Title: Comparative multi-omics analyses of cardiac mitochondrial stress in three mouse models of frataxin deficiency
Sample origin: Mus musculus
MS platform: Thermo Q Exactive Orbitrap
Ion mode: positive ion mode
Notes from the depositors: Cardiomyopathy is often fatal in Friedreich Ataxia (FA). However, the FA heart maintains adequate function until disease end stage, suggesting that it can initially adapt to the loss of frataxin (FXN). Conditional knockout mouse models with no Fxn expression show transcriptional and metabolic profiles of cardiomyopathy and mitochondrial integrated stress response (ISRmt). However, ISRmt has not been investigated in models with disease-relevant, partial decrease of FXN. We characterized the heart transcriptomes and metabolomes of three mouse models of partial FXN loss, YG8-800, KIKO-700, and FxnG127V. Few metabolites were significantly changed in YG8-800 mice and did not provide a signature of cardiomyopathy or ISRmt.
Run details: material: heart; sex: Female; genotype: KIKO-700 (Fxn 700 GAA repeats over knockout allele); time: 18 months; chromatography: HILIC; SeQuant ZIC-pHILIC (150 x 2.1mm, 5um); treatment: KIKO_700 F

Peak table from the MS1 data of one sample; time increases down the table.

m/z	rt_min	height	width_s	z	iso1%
606.085	14.65	8.5e4	16	-	-
356.076	14.65	5.0e4	20	-	-
164.921	14.67	1.0e5	26	-	-
444.032	14.67	7.9e4	21	-	-
281.078	14.67	4.2e4	13	-	-
262.897	14.74	4.6e4	12	-	-
189.135	14.78	2.0e5	16	1	8
290.207	14.78	6.2e4	24	-	-
116.107	14.78	4.9e4	355	-	-
183.110	14.81	3.0e4	18	-	-
183.975	14.85	1.2e5	167	-	-
263.028	14.85	4.8e4	148	-	-
297.917	14.85	4.0e4	53	-	-
142.086	14.87	8.7e4	47	-	-
240.925	14.87	4.3e4	56	-	-
203.151	14.87	3.3e4	24	-	-
262.907	14.92	8.4e4	54	-	-
316.961	14.96	2.8e4	52	-	-
260.011	15.01	5.3e4	69	-	-
279.005	15.01	4.0e4	152	-	-
354.007	15.01	2.8e4	16	-	-
316.051	15.03	7.8e4	20	-	-
247.178	15.03	4.9e4	22	-	-
260.172	15.05	3.4e4	22	-	-
297.007	15.08	3.8e4	22	-	-
236.998	15.10	2.3e5	20	1	8
268.163	15.10	1.1e5	22	-	-
218.984	15.10	7.3e4	61	-	-
328.057	15.10	4.9e4	13	-	-
297.057	15.10	3.4e4	19	-	-
356.957	15.10	3.3e4	22	-	-
306.075	15.12	1.4e5	15	1	12
123.594	15.17	3.7e4	16	-	-
145.108	15.21	2.7e4	57	-	-
208.075	15.23	5.1e4	278	-	-
424.102	15.23	4.0e4	14	-	-
139.018	15.23	4.0e4	271	-	-
133.076	15.23	2.8e4	15	-	-
486.064	15.32	1.3e5	15	1	18
508.046	15.32	3.8e4	19	-	-
259.961	15.35	6.0e4	58	-	-
487.214	15.39	3.6e4	20	-	-
243.983	15.51	4.1e4	60	-	-
220.925	15.51	3.3e4	57	-	-
325.161	15.53	8.7e4	22	-	-
124.024	15.55	2.8e4	276	-	-
159.611	15.58	4.7e4	22	-	-
189.135	15.67	3.0e5	20	1	8
174.124	15.67	3.3e4	26	-	-
365.036	15.73	3.5e4	24	-	-
387.031	15.73	3.2e4	27	-	-
483.006	15.73	2.9e4	28	-	-
289.054	15.76	1.0e5	26	-	-
147.107	15.76	8.6e4	15	-	-
291.113	15.76	8.4e4	23	-	-
286.107	15.76	5.3e4	22	-	-
329.069	15.76	4.2e4	27	-	-
331.165	15.76	2.9e4	18	-	-
191.077	15.78	3.3e5	26	-	-
129.102	15.78	1.9e5	34	-	-
413.165	15.78	4.3e4	19	-	-
293.218	15.78	3.1e4	15	-	-
315.188	15.78	2.8e4	18	-	-
358.201	15.80	2.1e5	18	1	12
128.071	15.80	2.0e5	132	-	-
267.072	15.80	4.3e4	24	-	-
151.050	15.80	3.1e4	326	-	-
169.095	15.82	3.2e5	23	-	-
234.077	15.82	1.7e5	175	-	-
229.103	15.82	9.3e4	24	-	-
327.080	15.82	8.8e4	26	-	-
148.110	15.82	7.9e4	22	-	-
245.081	15.82	5.5e4	22	-	-
324.063	15.82	4.4e4	24	-	-
267.113	15.82	2.7e4	23	-	-
598.069	15.85	6.7e4	18	-	-
251.085	15.85	5.1e4	28	-	-
249.103	15.85	3.6e4	22	-	-
84.081	15.87	1.5e5	34	-	-
102.091	15.87	1.1e5	72	-	-
100.112	15.87	7.7e4	372	-	-
147.108	15.87	6.2e4	12	-	-
311.035	15.87	5.8e4	28	-	-
99.092	15.87	4.8e4	23	-	-
133.105	15.87	3.2e4	343	-	-
333.169	15.87	3.1e4	30	-	-
158.165	15.89	5.3e4	121	-	-
177.066	16.03	4.9e4	373	-	-
140.034	16.09	5.0e4	354	-	-
178.086	16.09	3.2e4	325	-	-
188.092	16.09	3.0e4	344	-	-
124.051	16.12	3.1e4	325	-	-
180.045	16.14	3.8e4	114	-	-
74.071	16.16	7.4e4	84	-	-
175.109	16.21	5.2e4	16	-	-
150.091	16.21	3.9e4	350	-	-
154.086	16.21	3.4e4	350	-	-
175.111	16.23	9.6e4	12	-	-
177.123	16.23	4.9e4	22	-	-
319.119	16.23	3.3e4	28	-	-
